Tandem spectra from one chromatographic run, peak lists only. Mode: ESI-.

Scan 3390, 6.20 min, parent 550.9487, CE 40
#MZ  Relative intensity
59.0138  18
101.0107  3
141.0172  27
201.0717  59
202.0788  99
203.0875  100
217.8684  3
219.0812  4
223.0200  5
304.9417  5
305.0241  4

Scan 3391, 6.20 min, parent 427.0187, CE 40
#MZ  Relative intensity
53.9660  3
59.0140  16
73.0023  3
141.0174  11
181.8469  3
201.0717  49
202.0788  100
203.0873  100

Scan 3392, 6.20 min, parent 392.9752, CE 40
#MZ  Relative intensity
61.9885  8
146.9666  3
201.0715  62
202.0788  100
203.0869  96
224.7831  3

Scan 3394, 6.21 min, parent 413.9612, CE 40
#MZ  Relative intensity
61.9886  12
94.9261  2
143.9932  4
201.0719  54
202.0788  89
203.0872  100
331.1561  3

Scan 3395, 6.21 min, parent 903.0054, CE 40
#MZ  Relative intensity
59.0138  3
61.9888  4
141.0174  6
156.8195  3
201.0710  59
201.0925  5
202.0788  92
203.0870  100
228.1578  3
246.9804  7
247.7811  3
471.9940  3
613.5784  3

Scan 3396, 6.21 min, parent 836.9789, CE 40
#MZ  Relative intensity
59.0142  3
61.9886  5
95.8621  3
201.0720  48
202.0788  81
203.0508  4
203.0873  100
246.9815  5
303.7521  3
353.0132  4
361.7504  3
410.9898  4

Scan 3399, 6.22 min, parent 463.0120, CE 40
#MZ  Relative intensity
59.0140  5
124.1554  3
201.0715  60
202.0788  92
203.0873  100
217.0041  12

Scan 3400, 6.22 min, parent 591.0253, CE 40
#MZ  Relative intensity
59.0139  13
141.0176  11
201.0716  57
202.0788  100
202.9784  3
203.0874  99
246.9825  10
328.9854  7
445.1033  3
480.3271  3

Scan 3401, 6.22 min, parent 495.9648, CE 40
#MZ  Relative intensity
61.9886  12
90.0606  3
201.0718  61
202.0788  97
203.0873  100
219.0806  3
331.9575  4

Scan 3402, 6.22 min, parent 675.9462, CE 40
#MZ  Relative intensity
61.9885  9
201.0714  50
202.0788  91
203.0871  100
246.9505  3
249.9569  3
331.9590  5
362.6519  3
378.2912  3
421.0657  3
442.2567  3

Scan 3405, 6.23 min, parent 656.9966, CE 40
#MZ  Relative intensity
59.0139  17
140.9945  3
141.0171  23
201.0717  51
202.0788  99
202.9775  4
203.0871  100
246.9810  35
328.9837  22
410.9872  12

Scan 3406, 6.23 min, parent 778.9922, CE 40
#MZ  Relative intensity
61.9883  4
88.9040  3
102.0720  3
201.0711  55
202.0788  88
203.0871  100
246.9835  3
312.9047  3
315.7079  3
402.4118  3
639.7910  3

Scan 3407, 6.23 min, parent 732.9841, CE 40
#MZ  Relative intensity
132.9825  8
201.0714  61
202.0561  2
202.0788  100
202.9786  5
203.0874  100
240.9651  7
291.9551  3
584.8541  3
593.1346  3
606.9000  4
693.1153  4
710.0692  3

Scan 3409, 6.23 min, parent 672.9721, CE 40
#MZ  Relative intensity
59.0141  10
141.0174  9
201.0715  57
202.0788  95
203.0874  100
216.8983  3
219.0821  5
246.9821  10
306.1571  3
328.9843  10
410.9882  5

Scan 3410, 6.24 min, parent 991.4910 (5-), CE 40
#MZ  Relative intensity
61.9884  4
76.3393  3
85.8005  3
140.2165  3
182.5100  3
201.0715  49
202.0788  88
203.0872  100
246.9953  3
340.9077  3
393.8575  3
516.1415  3
535.8022  3
983.0742  4
1732.8988  3
2201.8938  4
2427.4619  6

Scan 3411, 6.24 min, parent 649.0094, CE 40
#MZ  Relative intensity
59.0143  3
97.9000  3
141.0177  4
142.0941  3
170.0546  3
201.0719  46
202.0788  96
203.0872  100
219.0800  3
429.7097  3

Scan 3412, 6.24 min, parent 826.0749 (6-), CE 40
#MZ  Relative intensity
61.9886  3
70.2434  3
201.0715  53
202.0788  95
203.0871  100
219.0821  3
219.6629  3
249.2238  3
362.4525  3
376.0718  3
474.0254  4
819.9030  4
820.0714  4
874.5134  3
1256.6901  4
1654.5631  4

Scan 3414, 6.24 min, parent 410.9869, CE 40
#MZ  Relative intensity
59.0139  27
141.0173  21
177.0301  3
201.0717  49
202.0788  83
202.9783  4
203.0872  100
246.9814  29

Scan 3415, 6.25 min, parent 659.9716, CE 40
#MZ  Relative intensity
54.0221  3
61.9884  12
201.0714  56
201.8887  3
202.0788  86
202.9762  3
203.0872  100
249.9550  4
331.9589  13

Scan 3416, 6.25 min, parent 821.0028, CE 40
#MZ  Relative intensity
50.0477  3
59.0140  4
61.9886  7
100.8538  3
117.8800  3
141.0174  8
201.0718  57
202.0788  79
202.9794  4
203.0517  3
203.0874  100
219.0814  4
246.9823  10
410.9888  8

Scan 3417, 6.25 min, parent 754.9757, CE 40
#MZ  Relative intensity
59.0142  8
65.0379  4
95.0850  3
141.0173  8
201.0716  57
202.0788  100
203.0871  97
219.0797  3
246.9818  9
328.9846  5
410.9900  8
492.9988  4
560.8899  3
634.3996  3
657.3802  3

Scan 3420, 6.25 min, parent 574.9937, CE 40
#MZ  Relative intensity
59.0140  21
86.0039  4
141.0168  23
201.0715  48
202.0788  88
203.0872  100
219.0809  3
246.9828  22
290.7144  3
328.9853  17
402.1790  3
410.9913  5
523.1101  3

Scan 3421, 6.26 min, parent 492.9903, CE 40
#MZ  Relative intensity
50.0026  3
59.0139  16
69.9876  3
118.0955  3
141.0172  14
201.0716  57
202.0788  90
203.0875  100
246.9827  19
328.9857  13
434.7427  3

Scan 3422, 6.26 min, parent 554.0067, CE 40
#MZ  Relative intensity
61.9884  16
143.9916  7
201.0717  46
202.0788  86
202.9767  3
203.0875  100
225.8799  3
389.7118  3
525.9832  3

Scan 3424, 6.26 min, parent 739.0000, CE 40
#MZ  Relative intensity
59.0140  13
61.9885  5
66.0111  3
141.0172  13
201.0714  46
202.0788  99
203.0872  100
246.9815  25
300.2138  3
328.9831  15
329.1078  3
410.9888  13
488.0868  3
722.6122  3

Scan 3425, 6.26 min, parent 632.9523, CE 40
#MZ  Relative intensity
59.0140  12
116.9726  4
141.0175  22
201.0717  50
202.0788  93
203.0871  100
219.0812  4
222.9379  7
223.0196  6
304.9411  7
305.0232  4
386.9396  5
477.5445  3

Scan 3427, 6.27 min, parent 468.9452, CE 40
#MZ  Relative intensity
59.0139  33
141.0171  31
201.0716  62
202.0788  99
202.1031  5
203.0236  3
203.0872  100
223.0211  4
304.9431  4
367.7459  3

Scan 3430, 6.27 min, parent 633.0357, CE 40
#MZ  Relative intensity
55.0796  3
61.9884  13
69.9640  3
143.9915  5
201.0714  53
202.0788  90
203.0872  100
403.0037  3

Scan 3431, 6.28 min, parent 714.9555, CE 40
#MZ  Relative intensity
59.0140  6
116.9731  6
141.0172  7
201.0714  62
202.0788  94
203.0870  100
221.8550  3
222.9372  4
330.3592  3
386.9393  4
606.9343  3

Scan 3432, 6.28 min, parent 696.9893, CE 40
#MZ  Relative intensity
57.9067  3
59.0140  4
90.9745  3
134.1486  3
141.0168  6
201.0715  53
202.0788  93
202.9774  4
203.0869  100
246.9821  5
487.2256  3
566.0454  4

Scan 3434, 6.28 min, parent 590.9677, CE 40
#MZ  Relative intensity
59.0139  15
141.0172  12
201.0713  63
202.0788  88
203.0873  100
215.2162  3
246.9826  7
328.9851  10

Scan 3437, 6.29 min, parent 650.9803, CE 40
#MZ  Relative intensity
83.0172  3
132.9821  5
201.0713  51
202.0788  99
202.9771  4
203.0872  100
223.1771  3
240.9626  3
318.3566  3

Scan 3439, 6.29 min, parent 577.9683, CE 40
#MZ  Relative intensity
61.9884  15
74.0223  3
74.0368  3
143.9908  4
201.0716  52
202.0788  99
203.0872  100
249.9556  4
331.9581  7
548.1212  3

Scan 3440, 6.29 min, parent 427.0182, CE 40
#MZ  Relative intensity
59.0140  16
141.0173  14
201.0712  56
202.0788  99
203.0872  100
246.9816  4

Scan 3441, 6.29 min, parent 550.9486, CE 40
#MZ  Relative intensity
59.0139  20
141.0172  25
201.0714  50
202.0788  85
202.1028  5
203.0871  100
223.0207  3
304.9400  4
390.8359  3
487.4539  3

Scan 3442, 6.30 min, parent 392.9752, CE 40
#MZ  Relative intensity
61.9885  5
146.9666  3
201.0716  47
202.0788  97
202.9786  5
203.0870  100

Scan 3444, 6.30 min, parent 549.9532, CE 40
#MZ  Relative intensity
78.9590  16
114.8940  3
134.0483  3
201.0217  3
201.0713  55
202.0788  98
203.0519  4
203.0872  100
294.9388  3
429.9932  9

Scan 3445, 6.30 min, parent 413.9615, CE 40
#MZ  Relative intensity
61.9885  9
66.0593  3
108.9767  3
201.0714  44
202.0788  83
202.9775  3
203.0872  100
279.1688  3
323.1690  3
335.1694  3

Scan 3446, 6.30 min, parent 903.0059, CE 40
#MZ  Relative intensity
53.0754  2
59.0142  3
61.9884  4
141.0180  4
148.8651  3
154.8433  3
193.1102  3
201.0714  55
202.0788  99
202.9769  4
203.0871  100
246.9821  3
289.3400  3
408.0112  3

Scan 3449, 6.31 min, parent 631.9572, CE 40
#MZ  Relative intensity
78.9594  11
172.8117  2
201.0714  58
202.0788  84
203.0872  100
255.8672  2
436.8812  3
571.9296  4

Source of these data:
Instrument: Thermo Orbitrap Exploris 120
Sample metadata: run type: pooled QC; method: QC scan range m/z 390-1050; chromatography: HILIC; Atlantis Premier BEH Z-HILIC Column (2.1 × 100 mm, 1.7 μm); material: Colon
Project: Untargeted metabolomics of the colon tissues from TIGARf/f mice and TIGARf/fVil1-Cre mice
